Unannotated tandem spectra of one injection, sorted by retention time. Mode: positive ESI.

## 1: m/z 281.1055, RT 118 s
-----
84.0607 0.077
87.0343 0.091
91.0372 0.057
110.0555 0.071
112.0683 0.050
113.0553 0.084
115.0339 0.065
120.0635 1.000
121.0678 0.106
130.0192 0.048
131.0350 0.081
136.0674 0.054
139.0697 0.060
148.0580 0.062
149.0489 0.060
166.0725 0.533
167.9848 0.049
175.0724 0.065
177.0890 0.180
223.0963 0.076
225.1662 0.051
235.0928 0.091
-----

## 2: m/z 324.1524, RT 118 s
-----
77.0403 0.135
84.0616 0.444
110.0519 0.335
120.0655 0.525
121.0502 0.147
126.9438 0.133
129.0860 0.347
130.0517 0.126
140.0718 0.128
156.0610 0.245
159.1109 0.214
182.0059 0.152
183.1072 0.147
197.1168 0.126
200.1358 0.285
213.1138 0.154
226.1167 0.131
252.1149 0.140
256.0483 0.135
260.1032 0.128
261.0468 0.135
272.1277 1.000
-----

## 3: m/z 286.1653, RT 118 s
-----
84.0616 0.596
86.0771 0.274
109.0228 0.142
114.0845 0.127
116.0538 0.288
120.0637 0.216
122.0564 0.127
127.0702 0.697
129.0862 0.388
132.0857 0.169
137.0459 0.140
143.1041 1.000
163.1007 0.148
175.0966 0.211
188.0639 0.295
195.0982 0.156
199.0533 0.132
201.1144 0.169
227.0550 0.129
229.1460 0.388
243.0326 0.148
275.0794 0.187
-----

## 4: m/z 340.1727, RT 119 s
-----
84.0224 0.259
84.0607 0.273
85.0092 0.201
86.0406 0.350
86.0769 0.357
110.0533 0.969
113.0520 0.215
120.0630 1.000
127.0714 0.278
129.0858 0.224
132.0624 0.243
155.0701 0.285
171.0602 0.196
177.0913 0.229
187.0600 0.201
188.0580 0.360
208.0680 0.253
227.0931 0.413
249.0912 0.343
266.1131 0.734
305.1273 0.524
323.1398 0.864
-----

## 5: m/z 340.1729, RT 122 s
-----
84.0245 0.170
86.0399 0.278
86.0762 0.242
110.0530 1.000
115.0702 0.123
120.0638 0.236
130.0335 0.145
147.0605 0.261
155.0763 0.365
159.0597 0.097
175.1020 0.130
186.0758 0.101
227.0903 0.188
244.1160 0.441
249.0935 0.195
261.1157 0.123
266.1148 0.647
287.1143 0.145
288.0996 0.281
305.1291 0.418
306.1100 0.166
323.1383 0.841
-----

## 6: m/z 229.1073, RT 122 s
-----
84.0239 0.404
84.0633 0.046
85.0302 0.043
86.0774 1.000
95.0420 0.057
110.0510 0.057
112.0757 0.039
116.0532 0.999
117.0562 0.080
118.0192 0.037
118.0673 0.134
124.9342 0.039
127.0720 0.044
129.0856 0.058
130.0318 0.045
135.0181 0.038
138.0759 0.086
141.0858 0.053
151.0322 0.038
183.0990 0.163
184.1080 0.042
209.0865 0.039
-----

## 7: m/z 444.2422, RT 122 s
-----
84.0618 0.051
86.0401 0.044
86.0771 0.388
101.0515 0.042
102.0374 0.081
110.0526 0.046
115.0682 0.055
130.0356 0.119
133.0437 0.073
143.0655 0.052
147.0611 0.374
155.0642 0.059
173.1124 0.161
185.1514 0.145
188.0623 0.046
201.1129 0.072
213.0737 0.382
226.1131 0.047
230.1018 1.000
231.1046 0.086
244.1175 0.721
245.1228 0.144
-----

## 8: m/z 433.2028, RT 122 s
-----
84.0594 0.038
86.0785 0.031
87.0455 0.032
118.0484 0.029
127.0233 0.030
132.0647 0.041
136.0596 0.038
144.0667 0.117
146.0455 0.279
147.0473 0.046
160.0810 0.029
170.0455 0.029
171.0984 0.030
173.0445 0.029
183.0970 0.029
183.1382 0.046
187.1319 0.033
188.0582 1.000
189.0601 0.093
190.0666 0.046
205.0865 0.187
206.0851 0.049
-----

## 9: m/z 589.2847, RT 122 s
-----
129.0877 0.095
174.0774 0.045
185.0437 0.051
187.0955 0.610
188.0989 0.055
198.0736 0.065
202.0708 0.496
203.0804 0.053
240.0882 0.049
259.0947 0.161
267.0953 0.054
268.0847 0.109
269.0819 0.050
275.1304 0.080
285.1108 1.000
286.1085 0.113
303.1224 0.560
304.1283 0.073
356.1870 0.112
357.1716 0.066
374.2014 0.052
384.1818 0.186
-----

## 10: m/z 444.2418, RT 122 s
-----
84.0257 0.042
86.0408 0.044
86.0771 0.248
115.0683 0.042
129.0850 0.037
130.0337 0.161
133.0459 0.138
147.0608 0.551
155.0661 0.029
173.1148 0.337
185.1547 0.098
188.0567 0.064
212.0944 0.032
213.0739 0.198
214.0784 0.036
227.0887 0.159
230.1026 0.835
231.1052 0.123
244.1192 1.000
245.1085 0.112
246.1225 0.029
268.1216 0.037
-----

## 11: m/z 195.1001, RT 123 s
-----
79.0330 0.065
84.0265 0.056
98.0404 1.000
99.0445 0.085
107.0315 0.167
107.9420 0.057
108.0322 0.045
110.0433 0.055
113.9477 0.049
116.0560 0.052
123.0471 0.041
124.0617 0.046
125.0872 0.042
126.9880 0.042
129.9300 0.046
135.0273 0.254
136.0330 0.058
140.0885 0.049
161.9903 0.055
170.0464 0.053
177.1187 0.055
195.0982 0.323
-----

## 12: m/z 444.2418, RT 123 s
-----
84.0227 0.051
86.0757 0.369
110.0533 0.048
120.0643 0.044
127.0679 0.055
129.0854 0.050
130.0320 0.140
133.0445 0.058
147.0612 0.767
158.0798 0.038
173.1143 0.428
183.1355 0.042
185.1508 0.145
198.1148 0.053
213.0736 0.126
227.0917 0.142
230.1022 0.629
231.1038 0.090
244.1187 1.000
245.1246 0.087
246.1242 0.048
358.1417 0.039
-----

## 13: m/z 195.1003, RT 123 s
-----
80.9773 0.040
84.0628 0.042
94.9617 0.040
95.0433 0.048
98.0421 1.000
99.0454 0.119
107.0318 0.213
130.0477 0.089
133.0004 0.042
135.0275 0.439
136.0362 0.060
136.9112 0.028
148.9879 0.036
149.0571 0.047
151.1100 0.044
153.0879 0.062
165.0943 0.075
167.0640 0.039
174.9697 0.026
179.0717 0.047
195.1000 0.527
-----

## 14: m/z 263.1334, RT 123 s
-----
84.0245 0.157
84.0599 0.347
86.0764 1.000
91.0360 0.123
94.0499 0.076
112.0244 0.050
112.0690 0.048
113.9856 0.059
115.0651 0.056
120.0630 0.163
129.0889 0.094
130.0688 0.067
133.0179 0.050
147.0968 0.069
156.0690 0.054
167.0652 0.215
191.0563 0.062
191.0800 0.059
241.9883 0.070
243.1680 0.052
244.1535 0.133
251.1533 0.049
-----

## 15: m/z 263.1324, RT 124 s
-----
84.0249 0.082
84.0618 0.113
85.0620 0.039
86.0766 1.000
91.0343 0.061
93.0240 0.046
104.0349 0.039
110.0498 0.061
118.0477 0.037
120.0615 0.035
129.0857 0.098
130.0301 0.037
130.0894 0.048
132.0622 0.035
133.0151 0.050
147.0967 0.045
150.0468 0.065
157.1207 0.080
167.0677 0.107
188.0588 0.038
195.0681 0.070
244.1564 0.041
-----

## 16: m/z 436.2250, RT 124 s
-----
101.0506 0.187
108.9752 0.175
110.0536 0.129
120.0618 0.156
129.0867 0.124
146.0410 0.249
147.0472 0.244
155.0735 0.120
159.0786 0.184
169.0971 0.141
171.0710 0.129
183.1019 0.249
188.0564 1.000
189.0641 0.208
205.0838 0.158
221.0831 0.191
228.1112 0.144
252.1394 0.163
292.1477 0.182
307.1745 0.141
323.1375 0.124
354.2010 0.122
-----

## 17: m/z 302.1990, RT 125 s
-----
84.0246 0.181
84.0603 0.151
86.0387 0.194
86.0770 1.000
107.0297 0.171
110.0541 0.174
112.0711 0.227
113.0512 0.161
115.0697 0.217
120.0630 0.247
129.0842 0.204
130.0437 0.189
132.0043 0.144
132.0882 0.383
136.0658 0.254
143.0648 0.403
145.0807 0.176
159.0778 0.207
167.0532 0.156
173.0767 0.202
199.1664 0.199
201.1158 0.227
-----

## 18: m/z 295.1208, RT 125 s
-----
84.0243 0.280
84.0612 0.142
84.9392 0.156
86.0753 0.113
102.0389 0.161
107.0310 0.080
110.0535 0.300
120.0631 1.000
121.0682 0.108
129.0863 0.104
130.0690 0.081
136.0707 0.173
143.1034 0.087
146.0093 0.158
165.0722 0.093
166.0724 0.189
167.0736 0.172
182.1149 0.097
200.1324 0.089
212.0172 0.089
219.1496 0.101
293.1955 0.081
-----

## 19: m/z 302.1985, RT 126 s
-----
84.0598 0.153
84.9392 0.067
86.0769 1.000
100.0069 0.066
100.0578 0.103
112.0706 0.171
113.0557 0.252
115.0344 0.073
120.0663 0.069
129.0849 0.109
132.0842 0.109
145.0824 0.093
155.0719 0.076
169.0277 0.080
170.0308 0.075
175.1030 0.069
189.1124 0.116
199.1658 0.078
227.0008 0.078
232.1337 0.084
244.1093 0.088
252.7978 0.069
-----

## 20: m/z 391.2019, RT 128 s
-----
86.0408 0.141
86.0755 0.125
120.0623 0.204
150.0768 0.182
164.0923 0.244
189.0750 0.656
194.1083 0.120
195.1016 0.094
196.1209 0.152
198.0988 0.093
212.1143 0.199
215.1301 0.087
216.1131 0.223
230.1271 1.000
231.1609 0.124
263.1609 0.103
307.1538 0.148
309.1718 0.804
339.1844 0.194
355.1861 0.116
356.1804 0.119
357.1964 0.216
-----

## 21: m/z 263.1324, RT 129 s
-----
84.0245 0.214
84.0610 0.151
86.0763 1.000
87.0795 0.038
95.0434 0.025
97.0450 0.037
98.9574 0.024
104.0274 0.022
110.0539 0.081
115.0668 0.043
129.0861 0.055
130.0342 0.030
133.0163 0.025
141.0454 0.031
147.0950 0.049
150.0429 0.032
158.0826 0.024
167.0682 0.072
176.1085 0.026
195.0618 0.034
209.1220 0.040
244.1573 0.066
-----

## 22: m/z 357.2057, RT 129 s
-----
84.0616 0.421
86.0752 0.695
110.0540 0.226
120.0642 0.171
127.0772 0.195
128.0752 0.207
129.0844 0.345
130.0322 0.183
131.0356 0.138
143.1003 0.471
150.0443 0.155
155.0664 1.000
157.0855 0.136
158.0646 0.141
169.0781 0.126
173.1125 0.152
183.1419 0.145
194.1105 0.150
216.0645 0.157
254.1135 0.145
294.1344 0.136
315.0064 0.136
-----

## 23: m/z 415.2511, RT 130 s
-----
86.0748 1.000
99.0256 0.208
101.0513 0.179
102.0358 0.224
110.0535 0.240
122.0103 0.216
143.1012 0.301
147.0990 0.168
155.0655 0.149
171.0350 0.163
181.0491 0.149
183.1041 0.360
183.1282 0.184
197.1189 0.163
199.0772 0.184
203.0912 0.704
225.1112 0.147
229.1053 0.195
231.0883 0.152
293.1014 0.163
335.1130 0.147
338.1312 0.181
-----

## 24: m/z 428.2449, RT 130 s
-----
84.0586 0.248
86.0413 0.244
86.0766 0.584
101.0509 0.167
102.0366 0.246
114.0476 0.782
129.0847 0.222
130.0321 0.428
130.0715 0.165
136.0626 0.209
147.0612 0.712
155.0690 0.265
157.1168 0.398
169.1172 0.186
184.0484 0.263
201.1135 0.132
203.0965 0.154
211.1078 0.211
227.0877 0.353
228.0977 0.158
244.1192 1.000
328.1306 0.152
-----

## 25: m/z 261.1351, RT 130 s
-----
84.0247 0.611
84.0597 0.156
86.0765 1.000
110.0527 0.118
114.0464 0.077
119.9985 0.073
120.0675 0.068
122.0430 0.073
129.0870 0.252
132.0658 0.134
133.0140 0.115
144.0709 0.087
150.0419 0.205
156.0605 0.101
157.1197 0.135
167.0703 0.140
170.0516 0.168
195.0609 0.083
198.0986 0.079
213.1255 0.082
244.1048 0.088
244.1546 0.125
-----

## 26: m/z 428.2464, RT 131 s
-----
84.0241 0.076
84.0630 0.058
86.0763 0.211
114.0481 0.177
120.0627 0.060
127.0692 0.069
129.0866 0.074
130.0316 0.181
143.0655 0.050
147.0612 0.601
157.1185 0.140
173.0793 0.056
187.0943 0.089
199.0947 0.049
201.1130 0.054
226.1108 0.050
227.0934 0.123
244.1207 1.000
245.1234 0.147
289.0629 0.050
302.0953 0.050
345.1303 0.060
-----

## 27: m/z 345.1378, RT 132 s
-----
84.0242 0.141
84.0597 0.193
86.0769 0.271
91.0347 0.170
101.0520 0.127
110.0530 0.397
115.0694 0.112
116.0537 0.150
119.0291 0.108
129.0881 0.175
130.0503 0.456
136.0588 1.000
140.0667 0.113
150.0430 0.149
153.0522 0.097
155.0662 0.348
156.0642 0.096
157.0824 0.392
170.0477 0.175
239.1043 0.098
284.1314 0.453
343.1855 0.114
-----

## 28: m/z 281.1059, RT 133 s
-----
84.0596 0.304
86.0401 0.064
100.0564 0.131
110.0537 0.199
112.0053 0.237
120.0224 0.087
120.0634 1.000
121.0676 0.135
124.0585 0.095
129.0873 0.135
130.0160 0.166
130.0470 0.072
131.0316 0.140
132.0106 0.082
146.0068 0.081
158.0112 0.102
166.0711 0.158
172.1029 0.077
175.0761 0.076
195.1382 0.063
235.0934 0.069
244.1605 0.066
-----

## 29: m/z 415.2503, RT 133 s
-----
84.0621 0.576
86.0389 0.200
86.0755 0.780
110.0549 0.278
120.0634 0.177
127.0698 0.271
129.0871 0.307
136.0640 0.141
147.0606 0.146
155.0679 0.388
169.0803 0.170
169.1281 0.137
172.0860 0.155
176.0152 0.146
185.1133 0.141
192.1276 0.121
203.0906 1.000
204.0952 0.193
210.1028 0.184
281.1496 0.126
293.1464 0.121
317.1440 0.179
-----

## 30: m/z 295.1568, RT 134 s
-----
84.0246 0.324
84.0629 0.267
86.0405 0.204
86.0766 1.000
93.0251 0.118
98.0401 0.111
102.0356 0.108
103.0346 0.149
110.0533 0.414
120.0637 0.832
121.0675 0.178
129.0872 0.217
136.0585 0.226
142.0804 0.139
144.0515 0.111
153.1065 0.111
166.0732 0.272
169.0540 0.108
182.0696 0.223
211.0489 0.098
233.0506 0.108
251.1387 0.103
-----

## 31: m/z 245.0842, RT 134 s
-----
84.0245 0.069
84.0618 0.178
86.0388 0.079
95.0355 0.101
110.0557 0.187
111.9838 0.061
120.0643 0.097
129.0863 0.079
130.0474 0.142
130.1274 0.061
132.0632 0.092
141.0514 0.455
144.0713 0.059
151.0194 0.059
151.0685 0.081
155.0023 0.082
158.0803 0.064
164.9064 0.065
169.0832 0.079
171.0726 0.072
197.0804 1.000
198.0817 0.119
-----

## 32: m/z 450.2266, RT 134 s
-----
82.0463 0.133
84.0612 0.409
86.0748 0.194
110.0552 0.585
112.0694 0.222
115.0716 0.237
126.0374 0.153
127.0685 0.206
129.0845 0.140
152.0185 0.159
171.0620 0.144
175.1043 0.150
184.0516 0.131
216.1157 0.179
225.1091 0.157
233.0822 0.135
302.1230 0.164
322.1647 0.320
323.1688 0.172
405.2069 0.277
433.2036 0.280
450.2280 1.000
-----

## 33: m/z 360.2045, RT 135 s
-----
84.0250 0.233
84.0609 1.000
86.0763 0.971
96.0617 0.158
110.0545 0.715
116.0531 0.169
127.0684 0.191
129.0881 0.458
140.0563 0.220
158.0679 0.220
171.0583 0.167
184.1399 0.189
197.0882 0.329
199.1655 0.293
213.0430 0.147
227.1125 0.240
236.0580 0.211
246.1653 0.164
268.1153 0.187
295.1326 0.164
296.1253 0.209
310.6661 0.164
-----

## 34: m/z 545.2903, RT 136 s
-----
84.0255 0.180
84.0615 0.111
86.0397 0.191
110.0544 0.208
119.0635 0.231
129.0862 0.293
143.0643 0.244
153.0889 0.155
155.0677 0.122
171.0619 0.181
171.0968 0.140
181.0860 0.117
195.0653 0.196
199.0946 0.106
202.1056 0.107
212.0896 0.120
215.1281 1.000
230.1030 0.799
231.1079 0.138
313.1354 0.106
316.1811 0.155
331.1598 0.120
-----

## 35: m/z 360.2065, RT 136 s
-----
84.0245 0.169
84.0611 0.380
86.0398 0.141
86.0764 1.000
95.0379 0.097
102.0359 0.190
110.0531 0.487
112.0684 0.084
116.0535 0.091
120.0624 0.117
127.0716 0.175
129.0846 0.482
136.0591 0.161
140.0544 0.139
147.0997 0.101
155.0687 0.145
171.0675 0.152
203.0932 0.147
209.0810 0.131
226.1438 0.087
227.0997 0.169
243.1237 0.136
-----

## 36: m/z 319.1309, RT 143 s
-----
84.0250 0.051
84.0609 0.353
86.0765 0.227
87.0793 0.065
110.0527 0.534
111.0556 0.058
112.0707 0.053
120.0627 0.393
122.0426 1.000
123.0472 0.100
129.0850 0.360
130.0473 0.071
136.0591 0.078
147.0959 0.053
156.0618 0.261
160.0726 0.132
172.0728 0.112
175.1036 0.056
214.0853 0.216
231.1123 0.632
232.1151 0.100
277.1195 0.138
-----

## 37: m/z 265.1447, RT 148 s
-----
84.0606 0.028
86.0757 0.034
91.0355 0.012
93.0513 0.016
100.0016 0.016
103.0353 0.102
104.0373 0.024
110.0533 0.022
112.0704 0.012
115.0366 0.011
116.0531 0.196
120.0638 1.000
121.0664 0.082
129.0855 0.059
136.0580 0.016
138.0629 0.015
141.0843 0.010
149.0440 0.022
166.0703 0.071
263.1279 0.020
-----

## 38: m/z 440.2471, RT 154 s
-----
84.0279 0.274
84.0611 0.241
86.0770 0.851
110.0529 0.371
120.0633 0.890
129.0860 0.360
136.0606 0.421
147.0616 0.406
164.0949 0.445
169.1181 0.360
183.0987 0.213
194.1062 0.277
196.1206 0.344
200.1268 0.206
212.1175 0.297
213.1211 0.217
230.1290 0.441
244.0905 0.205
244.1199 0.746
357.1754 1.000
358.1812 0.227
405.1975 0.365
-----

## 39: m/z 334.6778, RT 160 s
-----
86.0767 0.647
88.0211 0.069
120.0638 0.189
125.0536 0.113
139.0683 0.053
141.0869 0.174
143.1030 0.120
156.0872 0.344
166.0719 0.101
167.0677 0.286
183.0975 0.055
183.1379 0.097
184.0950 0.309
195.0627 0.129
201.1116 1.000
202.1131 0.133
212.0923 0.528
229.1438 0.482
230.1476 0.068
239.1295 0.077
264.1231 0.067
309.1386 0.084
-----

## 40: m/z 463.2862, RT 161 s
-----
84.0243 0.264
84.0614 0.104
86.0767 0.687
101.0538 0.145
102.0372 0.112
110.0544 0.212
115.0704 0.178
118.0702 0.296
120.0642 0.189
129.0855 0.552
157.0832 0.358
183.1365 0.111
198.1153 0.135
205.0897 0.205
215.1272 0.153
226.1059 0.701
229.1426 1.000
231.1625 0.214
263.1279 0.107
264.1324 0.120
339.1965 0.602
453.2789 0.186
-----

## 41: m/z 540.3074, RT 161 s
-----
86.0771 0.213
141.0873 0.059
155.1022 0.063
183.0985 0.091
183.1359 0.051
195.1000 0.052
200.1277 0.633
201.1296 0.076
215.1277 1.000
216.1303 0.140
228.1226 0.102
229.1396 0.047
230.1034 0.058
272.1487 0.046
308.1889 0.132
316.1769 0.068
391.2292 0.067
409.2396 0.107
440.2498 0.052
454.2256 0.063
502.2583 0.050
537.3027 0.104
-----

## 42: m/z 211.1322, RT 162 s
-----
82.0456 0.044
86.0769 0.417
87.0801 0.041
96.0611 0.032
97.0447 0.044
98.0412 0.583
99.0459 0.032
99.0703 0.031
110.0407 0.048
114.0736 0.427
126.0598 0.036
127.0686 0.081
138.1111 0.727
153.0493 0.122
154.0593 0.977
155.0649 0.118
155.1405 0.221
166.1079 0.047
183.1361 0.487
184.1379 0.053
194.1034 0.054
211.1321 1.000
-----

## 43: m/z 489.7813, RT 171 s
-----
86.0759 0.226
116.0514 0.133
120.0638 0.071
173.1149 0.585
183.1023 0.065
198.1106 0.065
201.1087 0.100
226.1073 0.438
227.1105 0.067
229.1430 1.000
230.1423 0.097
245.1198 0.141
326.1988 0.543
327.2009 0.154
340.1548 0.473
341.1581 0.118
408.2149 0.076
425.2462 0.174
436.2271 0.070
437.2168 0.103
453.2393 0.308
454.2373 0.070
-----

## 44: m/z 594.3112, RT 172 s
-----
84.0252 0.050
86.0767 0.137
101.0526 0.080
120.0642 0.088
136.0601 0.046
148.0457 0.058
216.1127 0.048
217.1219 0.089
229.1448 0.072
245.1023 1.000
246.1055 0.119
279.1647 0.049
307.1567 0.099
317.1378 0.057
342.1744 0.297
343.1758 0.107
427.2680 0.055
455.2643 0.228
456.2657 0.052
472.2927 0.056
583.3234 0.339
584.3254 0.103
-----

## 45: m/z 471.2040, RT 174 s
-----
84.0266 0.092
86.0769 0.465
110.0539 0.242
116.0541 0.137
120.0625 0.390
129.0490 0.146
167.0695 0.201
171.0633 0.314
185.0822 0.106
189.0739 0.096
199.0577 0.130
207.1030 0.148
211.0987 0.113
212.0904 0.150
217.0705 0.404
217.1225 0.270
229.1432 1.000
245.1191 0.178
338.1336 0.113
382.1218 0.162
400.1558 0.104
430.1410 0.106
-----

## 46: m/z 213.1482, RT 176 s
-----
84.0609 0.303
86.0763 0.501
95.0283 0.075
95.0674 0.088
98.0759 0.104
100.0566 0.169
109.0562 0.067
110.0726 0.058
111.1004 0.061
112.0048 0.101
112.0574 0.193
113.0150 0.106
114.0254 0.126
114.0731 0.268
127.0695 0.060
140.1275 1.000
141.1288 0.089
154.0612 0.062
167.1385 0.058
168.1250 0.290
173.0984 0.058
185.1532 0.228
-----

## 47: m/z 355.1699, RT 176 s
-----
92.1143 0.261
98.0396 0.300
121.9799 0.307
171.1383 0.615
226.1012 0.343
240.0806 0.265
246.0662 0.253
249.1091 0.393
263.1088 0.339
297.1343 1.000
298.1372 0.366
300.0924 0.572
305.1464 0.518
306.1358 0.292
318.1056 0.463
320.1437 0.541
336.1317 0.288
337.1505 0.401
345.6621 0.475
346.6669 0.747
347.1625 0.475
347.6657 0.603
-----

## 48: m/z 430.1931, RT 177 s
-----
84.0240 0.086
84.0610 0.062
86.0777 0.158
120.0625 0.121
199.1734 0.099
260.1266 0.079
270.1292 0.062
296.1549 0.068
309.1289 0.066
310.1516 0.215
316.1341 0.310
317.1368 0.081
330.1317 0.108
358.1634 0.073
366.1623 0.071
371.6541 0.066
380.6585 1.000
381.1570 0.609
381.6652 0.157
407.1893 0.101
423.1821 0.073
430.1917 0.534
-----

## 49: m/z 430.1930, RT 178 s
-----
84.0251 0.113
86.0768 0.142
98.0394 0.069
120.0639 0.100
129.0885 0.096
141.0819 0.064
188.0574 0.088
213.0750 0.104
215.1328 0.079
263.1263 0.089
270.1219 0.168
310.1519 0.366
316.1356 0.119
330.1344 0.064
357.6583 0.092
365.6654 0.151
379.6563 0.062
380.6573 1.000
381.1600 0.580
381.6562 0.205
407.2022 0.061
430.1897 0.504
-----

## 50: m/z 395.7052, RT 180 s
-----
84.0615 0.215
86.0771 0.211
120.0639 1.000
132.0636 0.149
136.0578 0.544
155.0659 0.313
183.1385 0.145
217.1218 0.362
229.1455 0.587
233.1189 0.628
234.1560 0.123
245.1151 0.577
246.1204 0.270
261.1110 0.460
262.1196 0.129
273.1153 0.153
299.1407 0.117
318.1327 0.254
343.2339 0.160
371.2039 0.204
383.2242 0.307
393.1794 0.153
-----

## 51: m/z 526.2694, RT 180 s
-----
86.0769 0.121
116.0540 0.092
120.0636 0.065
127.0715 0.089
155.0675 0.210
171.1362 0.209
172.1423 0.063
199.1311 0.076
229.1443 1.000
245.1192 0.110
302.1445 0.062
313.1461 0.090
341.1431 0.109
342.1417 0.080
343.1600 0.080
361.1707 0.107
371.1582 0.101
376.6797 0.139
383.2215 0.080
399.1946 0.092
425.2056 0.188
425.7069 0.080
-----

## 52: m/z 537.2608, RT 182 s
-----
86.0767 1.000
120.0623 0.263
136.0607 0.487
156.0606 0.286
171.1340 0.227
200.1222 0.341
211.1286 0.318
214.0753 0.406
216.1111 0.461
226.1433 0.308
229.0862 0.224
230.1512 0.221
262.0971 0.214
280.1050 0.292
313.1482 0.360
318.1398 0.282
361.1710 0.221
362.1728 0.218
445.7059 0.221
481.7459 0.273
495.2411 0.559
495.7367 0.299
-----

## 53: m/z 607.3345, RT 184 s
-----
86.0769 0.083
120.0641 0.044
133.0444 0.046
136.0595 0.138
155.0675 0.122
183.1354 0.149
185.1521 0.133
213.0751 0.159
213.1489 0.115
217.1202 0.074
230.1028 1.000
231.1058 0.129
245.1174 0.085
252.1250 0.086
261.1143 0.056
337.2158 0.265
338.2198 0.040
358.2056 0.042
365.2090 0.166
399.1985 0.070
581.3397 0.044
594.3231 0.072
-----

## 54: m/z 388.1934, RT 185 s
-----
120.0633 0.364
171.1351 1.000
172.1376 0.141
273.0768 0.128
297.1327 0.237
300.0832 0.166
311.1333 0.188
312.1263 0.183
320.1370 0.256
345.6607 0.134
359.1688 0.170
359.6570 0.183
360.1585 0.226
361.6560 0.447
362.6539 0.260
368.6649 0.307
369.1646 0.234
369.6616 0.130
375.6516 0.239
376.1574 0.138
384.6584 0.341
385.1571 0.148
-----

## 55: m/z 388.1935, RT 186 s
-----
120.0622 0.212
169.0198 0.146
171.1351 1.000
177.0873 0.441
197.1147 0.251
297.1313 0.751
313.1292 0.237
320.1373 0.569
345.6616 0.236
346.6683 0.571
351.1342 0.162
359.6616 0.339
360.1557 0.281
361.1691 0.198
361.6525 0.318
362.1544 0.164
368.6685 0.845
369.1631 0.839
370.1741 0.149
375.6609 0.215
384.6624 0.342
386.1722 0.194
-----

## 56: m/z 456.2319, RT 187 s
-----
86.0755 0.090
110.0509 0.080
118.0726 0.040
136.0602 1.000
137.0659 0.084
183.1025 0.047
211.1308 0.048
217.1239 0.074
219.1391 0.046
220.1421 0.045
229.1413 0.074
235.1337 0.513
245.1184 0.086
290.1005 0.045
369.8107 0.045
377.1269 0.047
383.2212 0.066
405.2031 0.082
411.1951 0.054
421.1820 0.044
439.1938 0.165
445.2535 0.041
-----

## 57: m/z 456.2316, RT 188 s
-----
86.0762 0.043
112.0650 0.028
120.0643 0.052
121.0702 0.031
136.0596 1.000
137.0629 0.079
155.0681 0.030
199.0992 0.046
217.1255 0.092
219.1429 0.031
229.1446 0.096
235.1357 0.353
236.1385 0.045
245.1178 0.062
247.1371 0.027
292.1223 0.066
316.1567 0.033
325.1553 0.027
383.2246 0.055
405.2026 0.063
406.2040 0.036
439.1954 0.107
-----

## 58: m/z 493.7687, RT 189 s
-----
86.0776 0.208
116.0523 1.000
120.0623 0.152
136.0569 0.815
155.0644 0.274
156.0673 0.191
183.1366 0.607
188.0953 0.141
196.1073 0.148
217.1227 0.320
235.1364 0.382
240.1581 0.341
245.1232 0.283
252.1267 0.181
263.1248 0.166
268.1550 0.141
337.2159 0.536
338.2216 0.145
361.1658 0.143
365.2116 0.262
399.1957 0.335
491.1858 0.175
-----

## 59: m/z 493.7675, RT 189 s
-----
86.0745 0.162
116.0525 1.000
120.0644 0.323
129.0867 0.130
136.0590 0.943
155.0668 0.436
183.1366 0.612
195.0716 0.123
217.1212 0.335
218.1228 0.175
235.1337 0.330
236.1363 0.189
245.1193 0.462
252.1235 0.531
261.1100 0.157
263.1299 0.148
291.9989 0.138
337.2167 0.557
338.2235 0.178
365.2181 0.145
366.2188 0.161
399.1949 0.307
-----

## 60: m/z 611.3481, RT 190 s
-----
84.0243 0.079
84.0599 0.110
86.0766 0.265
116.0549 0.078
120.0622 0.114
129.0826 0.097
169.1180 0.084
173.1128 0.071
197.1151 0.133
230.1039 0.122
245.1036 1.000
246.1081 0.086
296.1876 0.278
297.1894 0.086
342.1768 0.195
343.1712 0.065
355.1547 0.068
395.2588 0.117
396.2610 0.078
455.2654 0.130
492.3098 0.101
583.3290 0.211
-----

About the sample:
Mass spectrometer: maXis
Study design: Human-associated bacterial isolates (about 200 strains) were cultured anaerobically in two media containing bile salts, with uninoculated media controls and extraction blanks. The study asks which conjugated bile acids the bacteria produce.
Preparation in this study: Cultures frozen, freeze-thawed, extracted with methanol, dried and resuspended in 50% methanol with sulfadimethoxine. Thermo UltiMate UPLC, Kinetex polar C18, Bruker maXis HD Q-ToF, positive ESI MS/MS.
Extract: methanol
Medium: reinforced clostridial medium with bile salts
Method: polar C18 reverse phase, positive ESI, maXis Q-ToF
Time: 72 h anaerobic incubation
Run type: medium control
Strain: Propionibacterium acnes HL013PA1
Study: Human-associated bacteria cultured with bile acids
